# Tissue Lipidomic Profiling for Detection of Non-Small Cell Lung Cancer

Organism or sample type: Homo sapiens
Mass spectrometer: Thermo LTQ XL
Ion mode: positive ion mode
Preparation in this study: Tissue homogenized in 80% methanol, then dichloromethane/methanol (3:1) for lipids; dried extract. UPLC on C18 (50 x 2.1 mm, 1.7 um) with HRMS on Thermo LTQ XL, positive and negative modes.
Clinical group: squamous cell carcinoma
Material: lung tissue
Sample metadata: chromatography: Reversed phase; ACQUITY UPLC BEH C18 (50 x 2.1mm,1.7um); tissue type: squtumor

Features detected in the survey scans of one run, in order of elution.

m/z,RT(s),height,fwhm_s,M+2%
585.4293,226,7.6e5,8,-
537.5087,226,6.5e5,27,-
1125.6889,226,6.1e5,13,-
750.5639,228,7.9e6,15,12
748.5257,228,1.4e6,8,-
803.5418,230,1.7e6,15,-
822.5636,230,1.5e6,57,-
536.5047,230,1.4e6,25,-
428.3849,230,1.1e6,39,-
368.3886,230,6.5e5,16,-
444.4238,230,6.0e5,29,-
852.5540,231,3.9e6,12,-
670.4672,232,7.0e6,11,9
122.0813,232,5.1e6,142,-
711.4925,232,1.3e6,8,-
580.5143,232,7.9e5,13,-
738.5321,232,6.1e5,7,-
653.4406,233,1.5e6,11,-
692.5062,233,1.2e6,8,-
762.5289,233,9.4e5,16,-
236.1491,233,9.0e5,84,-
799.5165,233,7.2e5,61,-
456.4404,233,6.5e5,13,-
443.3519,233,5.0e5,19,-
774.5640,235,4.3e6,16,-
795.5160,235,4.1e6,13,-
891.5136,235,1.5e6,11,-
817.4985,235,1.3e6,11,-
850.5951,235,9.8e5,46,-
925.5197,235,7.8e5,12,-
670.5242,235,6.0e5,8,-
624.5193,235,5.9e5,22,-
699.5423,235,5.4e5,18,-
776.2317,236,7.2e6,8,58
869.5315,236,3.9e6,12,-
547.5196,236,8.4e5,9,-
664.4569,236,5.7e5,75,-
1151.7053,236,5.3e5,15,-
492.4619,237,3.5e6,9,-
564.4983,237,1.6e6,11,-
720.5184,237,8.6e5,14,-
736.5268,237,7.3e5,8,-
470.3719,237,6.3e5,13,-
392.2875,237,5.9e5,59,-
822.5295,237,5.0e5,8,-
448.3907,238,8.0e6,15,6
367.3356,238,2.1e6,13,-
851.5214,238,1.5e6,12,-
410.3990,238,1.5e6,9,-
469.3649,238,8.2e5,9,-
290.2688,238,7.5e5,147,-
830.4501,238,7.1e5,7,-
745.4999,238,6.8e5,23,-
384.3819,238,6.1e5,13,-
770.6132,238,5.6e5,55,-
340.3574,239,8.9e5,19,-
546.4882,239,6.1e5,14,-
165.0908,239,6.0e5,22,-
851.5971,239,5.3e5,50,-
753.5269,241,4.3e6,19,-
661.5272,241,3.5e6,13,9
777.5025,241,1.1e6,14,-
786.5277,242,1.2e6,14,-
517.2597,242,1.2e6,14,-
664.4907,243,2.1e6,11,-
489.4052,243,8.7e5,9,-
599.5029,243,4.9e5,22,-
800.5790,244,6.7e6,13,24
746.5336,244,9.1e5,36,-
710.5104,244,7.6e5,11,-
671.5029,244,5.1e5,9,-
798.5292,244,5.0e5,14,-
782.5685,245,6.5e6,16,-
556.5297,245,4.0e6,11,10
445.3673,245,3.6e6,16,-
383.3305,245,3.2e6,26,-
793.4984,245,2.3e6,12,-
764.5210,245,8.1e5,28,-
823.5671,245,7.2e5,68,-
1154.7505,245,6.3e5,11,-
574.4809,245,5.9e5,14,-
818.5899,246,3.6e6,15,19
850.5346,246,2.5e6,11,-
734.5332,246,1.4e6,14,-
436.4146,246,5.3e5,11,-
924.5588,248,3.9e6,13,19
845.5315,248,3.5e6,15,-
647.5028,248,3.4e6,18,-
687.5424,248,2.4e6,12,-
366.3727,248,1.8e6,16,-
656.4620,248,1.8e6,11,-
867.5130,248,1.4e6,11,-
907.5316,248,1.2e6,11,-
848.5787,248,1.0e6,26,-
552.4984,248,9.7e5,21,-
732.5529,248,6.8e5,16,-
770.5329,248,6.4e5,32,-
427.3568,248,6.0e5,23,-
754.5075,248,5.6e5,8,-
756.5153,248,5.3e5,26,-
571.4720,248,5.0e5,21,-
826.5944,249,5.4e6,23,-
103.1122,249,3.9e6,172,-
630.4465,249,2.1e6,11,-
868.6053,249,1.9e6,32,-
714.5059,249,1.1e6,15,-
774.5033,249,7.6e5,14,-
412.3782,249,5.6e5,65,-
842.5894,250,5.1e6,13,26
784.5830,250,3.1e6,11,-
824.5792,250,2.7e6,67,-
580.4697,250,1.0e6,15,-
741.5523,251,1.5e6,12,-
465.3448,251,1.5e6,12,-
753.5019,251,1.3e6,13,-
827.5214,251,1.1e6,8,-
832.5119,251,8.9e5,15,-
797.5521,251,6.0e5,7,-
744.5605,251,5.4e5,21,-
894.5987,252,4.5e6,13,20
871.5472,252,2.2e6,13,-
874.5424,252,8.9e5,26,-
827.5977,253,2.8e6,25,-
825.5824,253,1.3e6,75,-
758.5309,253,6.0e5,13,-
712.5267,255,6.3e6,12,11
691.5376,255,2.1e6,12,-
734.5053,255,5.9e5,9,-
740.5216,256,2.1e6,20,-
660.4957,256,1.6e6,14,-
758.5686,256,1.3e6,19,-
853.5360,256,6.7e5,13,-
776.5205,257,5.1e6,16,-
448.4357,257,3.0e6,9,-
335.2577,257,1.8e6,23,-
842.5088,257,1.2e6,14,-
804.6327,257,6.5e5,12,-
750.5061,258,3.1e6,18,-
445.1198,258,2.5e6,13,24
686.5112,258,6.1e5,15,-
592.4334,258,5.3e5,15,-
900.5583,259,7.2e6,16,-
462.1461,259,4.9e6,15,28
526.4828,259,2.5e6,11,-
883.5319,259,2.3e6,15,-
597.4873,259,1.7e6,41,-
786.5019,259,1.6e6,13,-
782.5312,259,8.2e5,8,-
736.4894,259,6.7e5,13,-
905.5132,259,6.3e5,12,-
885.5400,259,5.3e5,11,-
863.6066,259,5.1e5,14,-
717.5533,260,5.2e6,12,-
566.4176,260,1.8e6,11,-
650.5355,260,1.0e6,9,-
724.4884,260,9.8e5,36,-
725.5595,260,6.6e5,17,-
833.5152,260,6.0e5,29,-
364.2922,262,2.2e6,15,-
668.4644,262,1.1e6,9,-
711.4938,262,9.7e5,11,-
852.6088,262,9.1e5,37,-
739.5394,262,5.2e5,8,-
769.5482,262,5.1e5,9,-
670.4670,263,6.7e6,8,11
722.5327,263,4.0e6,15,-
800.5190,263,3.8e6,12,-
843.5138,263,2.7e6,15,-
653.4400,263,1.2e6,7,-
414.4302,263,8.3e5,17,-
876.6020,263,6.9e5,14,-
736.5140,263,6.4e5,12,-
816.4921,263,5.7e5,9,-
812.5816,263,5.3e5,22,-
547.4716,264,1.5e6,14,-
226.1800,264,1.2e6,149,-
598.4902,264,1.0e6,27,-
386.3511,264,9.1e5,14,-
670.2415,264,7.6e5,8,-
784.5454,264,6.3e5,23,-
996.6451,264,5.3e5,9,-
102.0918,265,4.0e6,153,-
803.5204,265,2.8e6,16,-
737.5801,265,2.5e6,15,-
688.5244,265,1.3e6,8,-
719.6279,265,5.9e5,11,-
297.2422,265,5.1e5,186,-
847.5469,266,2.7e6,17,-
295.2267,266,5.3e5,109,-
802.5348,267,5.2e6,16,-
912.6225,267,2.0e6,13,-
521.3810,267,1.8e6,7,-
327.2527,267,1.1e6,9,-
213.6391,267,9.7e5,8,-
892.5838,267,7.7e5,13,-
801.6458,267,6.1e5,16,-
760.5819,267,5.7e5,18,-
538.5189,269,4.9e6,17,-
892.5233,269,2.5e6,10,33
355.2838,269,1.5e6,9,-
762.5341,269,1.3e6,13,-
537.3548,269,7.5e5,7,-
213.8899,269,6.5e5,7,-
173.1172,269,5.6e5,180,-
812.5425,270,6.4e6,10,-
124.9998,270,1.8e6,9,-
859.5319,270,1.1e6,14,-
818.5054,270,7.5e5,14,-
548.4755,270,5.7e5,22,-
865.5768,271,5.2e6,23,-
872.5491,271,2.9e6,10,-
464.4460,271,2.1e6,10,-
902.5650,271,1.6e6,20,-
848.5492,271,1.6e6,21,-
796.5181,271,1.0e6,15,-
657.5315,271,8.5e5,8,-
691.5095,271,7.6e5,23,-
618.4850,271,7.5e5,13,-
1039.6384,271,6.6e5,6,-
766.5370,272,4.5e6,17,-
482.4565,272,2.0e6,9,-
713.4983,272,1.8e6,12,-
592.4696,272,1.5e6,14,-
168.8832,272,1.2e6,12,-
820.5847,272,6.6e5,10,-
285.2979,272,6.4e5,7,-
169.1340,272,6.0e5,10,-
835.5975,273,1.5e6,15,-
736.5595,273,1.1e6,9,-
492.4776,273,5.2e5,10,-
360.1498,273,5.1e5,101,-
700.4877,274,6.6e6,9,-
871.5474,274,3.7e6,12,-
690.5065,274,1.9e6,31,-
716.4617,274,1.1e6,8,-
136.0215,274,6.4e5,215,-
866.5868,276,2.1e6,47,-
786.5285,276,1.4e6,7,-
735.5645,276,8.0e5,12,-
914.6249,276,7.4e5,13,-
770.5664,276,6.7e5,6,-
699.5596,276,6.6e5,13,-
863.6126,276,6.0e5,8,-
162.0760,276,5.8e5,102,-
447.3830,276,5.3e5,5,-
389.3048,277,6.8e6,34,-
823.5461,277,2.9e6,14,-
721.5843,277,1.9e6,13,-
749.5522,277,1.7e6,26,-
795.5650,277,8.3e5,33,-
261.2423,277,7.2e5,146,-
428.3642,277,5.2e5,7,-
860.6083,278,8.0e6,16,-
784.5850,278,4.6e6,12,16
490.4614,278,4.2e6,12,-
508.4720,278,3.9e6,9,-
518.4930,278,1.4e6,17,-
554.5142,278,7.6e5,9,-
620.5009,279,3.4e6,15,-
772.5493,279,3.0e6,34,-
658.5244,279,3.0e6,7,-
846.5979,279,1.8e6,7,-
536.5035,279,1.7e6,14,-
716.5658,279,7.3e5,30,-
687.1819,279,7.1e5,14,-
680.4806,279,5.8e5,55,-
186.1487,279,5.6e5,8,-
797.5312,280,5.3e6,14,-
362.2766,280,2.8e6,17,-
175.3870,280,1.0e6,16,-
686.1808,280,9.7e5,8,-
712.4908,280,7.0e5,22,-
343.2953,280,6.2e5,55,-
184.0774,280,5.6e5,22,-
798.5646,281,7.5e6,12,-
812.5909,281,1.9e6,9,-
736.4905,281,1.6e6,12,-
700.5281,281,1.1e6,24,-
726.5046,282,3.1e6,22,-
311.2577,282,2.3e6,19,-
739.5112,282,1.8e6,21,-
738.5416,282,1.8e6,10,-
622.4800,282,9.5e5,16,-
537.5069,282,6.8e5,14,-
291.2165,282,6.7e5,17,-
771.5157,284,7.3e6,14,-
776.5195,284,5.9e6,12,-
313.2734,284,4.7e6,17,-
1169.7149,284,4.0e6,16,28
793.4966,284,1.4e6,15,-
621.5045,284,1.3e6,16,-
811.6027,284,1.2e6,17,-
188.6316,284,8.6e5,12,-
626.2147,284,7.9e5,15,-
762.5025,285,5.4e6,21,20
573.4871,285,3.5e6,26,-
868.5234,285,2.4e6,10,-
714.5456,285,1.0e6,14,-
831.6781,285,8.5e5,6,-
742.4784,285,6.4e5,15,-
888.6213,286,3.9e6,12,17
207.6392,286,2.0e6,14,-
745.5007,286,1.2e6,23,-
831.2239,286,1.1e6,13,-
404.4093,286,8.8e5,8,-
226.1200,286,6.4e5,24,-
726.5415,287,2.8e6,13,-
720.5727,287,2.0e6,12,-
207.8901,287,9.9e5,15,-
176.1279,287,5.5e5,14,-
900.5582,288,8.0e6,12,28
102.0917,288,4.3e6,32,-
748.5482,288,3.3e6,27,-
883.5323,288,3.0e6,12,42
810.5982,288,2.1e6,17,-
314.2770,288,1.2e6,12,-
828.6096,288,1.1e6,22,-
623.5029,289,7.8e6,13,-
704.4580,289,1.0e6,7,-
550.4224,289,9.1e5,15,-
128.2996,289,5.1e5,7,-
657.2344,291,1.6e6,10,-
727.5457,291,1.3e6,19,-
758.4960,291,1.1e6,14,-
128.1883,291,8.5e5,7,-
340.3482,291,5.7e5,8,-
734.5704,292,7.5e6,11,-
764.5437,292,4.0e6,16,-
747.5159,292,3.7e6,17,24
873.5623,292,2.1e6,11,-
264.2682,292,1.6e6,8,-
702.5088,292,1.5e6,10,-
708.5328,292,1.2e6,13,-
761.5862,292,6.8e5,6,-
186.1487,292,5.4e5,9,-
774.5640,293,7.9e6,9,-
840.5868,293,4.4e6,8,-
682.5605,293,3.9e6,9,-
274.0918,293,1.8e6,10,-
799.5429,293,1.1e6,6,-
884.6038,293,1.0e6,7,-
388.3935,293,8.5e5,13,-
173.1172,293,6.8e5,8,-
700.5711,294,7.2e6,9,-
520.5085,294,6.6e6,9,-
672.5399,294,4.8e6,7,-
926.5739,294,2.9e6,8,-
1135.7090,294,2.9e6,8,-
862.6229,294,2.6e6,9,-
817.5768,294,2.5e6,6,-
698.4980,294,2.2e6,8,-
390.3080,294,2.1e6,15,-
566.5138,294,1.7e6,14,-
341.2956,294,1.5e6,9,-
654.5300,294,1.3e6,7,-
128.1893,294,1.3e6,6,-
909.5478,294,1.1e6,5,-
292.1025,294,8.2e5,12,-
903.5723,294,8.0e5,9,-
785.5127,294,7.5e5,35,-
128.3007,294,7.4e5,5,-
195.3864,294,6.5e5,13,-
649.5185,295,3.3e6,12,-
752.5785,295,2.8e6,6,-
784.5668,295,2.4e6,14,-
780.6137,295,2.1e6,11,-
850.2493,295,2.0e6,9,84
182.6317,295,1.4e6,19,-
952.5903,295,1.0e6,5,-
744.5439,295,1.0e6,12,-
896.6146,295,9.0e5,9,-
186.0435,295,6.5e5,13,-
442.4001,296,3.0e6,6,-
102.1281,296,2.5e6,6,-
848.5793,296,1.9e6,10,-
122.0812,298,6.8e6,5,-
103.1121,298,4.4e6,29,-
406.3287,298,4.2e6,16,-
144.1018,298,2.7e6,42,-
146.1650,298,2.4e6,5,-
124.0870,298,2.2e6,5,-
130.1590,298,1.6e6,5,-
236.1490,298,1.6e6,40,-
381.0790,300,1.7e6,19,-
778.5947,301,2.0e6,17,-
817.4994,302,2.6e6,7,-
844.5206,303,7.6e6,9,-
806.6706,303,7.2e6,13,-
806.4683,303,6.8e6,13,-
1175.6990,303,3.1e6,10,-
201.8900,303,3.0e6,15,-
793.4985,303,2.7e6,9,-
788.5909,303,2.4e6,16,-
768.4943,303,1.5e6,13,-
201.6392,306,7.5e6,13,-
712.4883,306,6.4e6,8,-
834.5270,306,5.9e6,17,-
680.5453,306,5.7e6,8,-
812.5407,306,4.9e6,7,-
807.1991,306,4.3e6,13,-
